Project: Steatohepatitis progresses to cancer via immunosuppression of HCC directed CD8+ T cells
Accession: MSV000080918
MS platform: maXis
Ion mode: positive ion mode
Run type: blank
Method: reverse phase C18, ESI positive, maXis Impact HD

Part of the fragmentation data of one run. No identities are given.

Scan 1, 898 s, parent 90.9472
[76.936, 3]; [77.998, 5]; [78.999, 2]; [81.925, 2]; [82.998, 3]; [87.004, 100]; [88.008, 2]; [88.020, 2]; [90.948, 16]

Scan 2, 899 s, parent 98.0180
[77.999, 12]; [79.001, 1]; [86.007, 4]; [87.004, 100]; [87.062, 1]; [88.005, 4]; [90.946, 7]; [94.010, 1]; [96.009, 48]

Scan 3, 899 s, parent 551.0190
[115.960, 9]; [133.969, 10]; [354.973, 7]; [359.195, 6]; [385.464, 8]; [433.761, 9]; [444.264, 6]; [473.532, 7]; [489.755, 6]; [494.727, 6]; [503.750, 6]; [508.479, 7]; [515.546, 7]; [526.988, 100]; [527.496, 21]; [527.998, 12]; [528.495, 7]; [536.986, 7]; [537.500, 13]; [538.497, 23]; [538.624, 6]; [539.004, 22]; [539.497, 34]; [540.005, 6]; [543.956, 7]; [545.955, 7]; [548.509, 12]; [549.000, 11]

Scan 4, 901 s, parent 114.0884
[75.946, 3]; [88.948, 5]; [89.999, 6]; [90.947, 100]; [92.949, 10]; [93.956, 11]; [97.959, 3]; [98.007, 52]; [98.947, 5]; [99.006, 16]; [100.941, 21]; [102.956, 3]; [103.942, 5]; [104.949, 4]; [106.957, 2]; [107.009, 7]; [107.027, 4]; [107.132, 6]; [108.958, 29]; [109.964, 6]; [110.014, 7]; [111.959, 5]
